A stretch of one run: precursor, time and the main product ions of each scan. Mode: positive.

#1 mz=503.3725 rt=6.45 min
**+++, > 25 %** 483.371 / 500.389 / 227.147 / 300.014 / 415.900 / 499.379 / 206.958 / 270.202 / 95.090 / 313.265

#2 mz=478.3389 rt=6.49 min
**+++, > 25 %** 434.254 / 435.264 / 449.285 / 131.088 / 420.260 / 475.306 / 91.892 / 225.077 / 354.101 / 327.187

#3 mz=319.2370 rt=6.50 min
**+++, > 25 %** 277.947 / 159.049 / 282.291 / 223.063 / 262.863 / 304.085 / 275.174 / 317.224 / 210.108 / 224.206

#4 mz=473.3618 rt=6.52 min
**+++, > 25 %** 471.332 / 471.317 / 447.237 / 425.751 / 396.215 / 189.041 / 144.044 / 390.197 / 452.157 / 349.179

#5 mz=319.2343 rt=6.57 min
**+++, > 25 %** 280.238 / 301.208 / 164.070 / 133.036 / 317.174 / 304.123 / 317.089 / 293.866 / 261.114 / 317.348

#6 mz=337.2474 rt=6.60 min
**+++, > 25 %** 134.071 / 316.176 / 287.157 / 283.214 / 335.171 / 150.099 / 255.078 / 335.267 / 296.139 / 298.170

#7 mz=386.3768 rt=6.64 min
**+++, > 25 %** 297.276 / 298.278
**++, 5–25 %** 273.167 / 326.136 / 251.221 / 164.849 / 381.690 / 384.349 / 289.024 / 236.244

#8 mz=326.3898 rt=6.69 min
**+++, > 25 %** 324.358 / 285.292 / 163.889 / 238.028 / 195.108 / 279.233 / 155.012 / 311.292 / 283.172 / 281.883

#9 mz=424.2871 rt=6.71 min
**+++, > 25 %** 385.174 / 335.287 / 79.055 / 421.265 / 309.285 / 310.206 / 169.193 / 335.067 / 297.249 / 405.379

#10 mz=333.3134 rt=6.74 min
**+++, > 25 %** 311.080 / 258.996 / 183.042 / 259.213 / 206.200 / 241.272 / 315.281 / 311.206 / 243.167 / 100.991

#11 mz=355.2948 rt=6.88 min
**+++, > 25 %** 353.176 / 353.264 / 118.975 / 185.018 / 179.188 / 331.303 / 339.361 / 117.075 / 262.221 / 313.288

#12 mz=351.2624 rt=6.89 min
**+++, > 25 %** 197.982 / 111.850 / 122.104 / 133.101 / 349.188 / 293.174 / 197.149 / 152.102 / 190.991 / 349.368

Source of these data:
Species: Homo sapiens
Mass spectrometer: maXis
Study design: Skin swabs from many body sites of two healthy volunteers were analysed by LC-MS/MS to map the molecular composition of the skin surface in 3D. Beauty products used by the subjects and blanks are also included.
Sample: clinical group: healthy; extract: ethanol-water (1:1); material: skin swab; method: electrospray ionization (positive), C18 reverse phase, maXis Impact
Data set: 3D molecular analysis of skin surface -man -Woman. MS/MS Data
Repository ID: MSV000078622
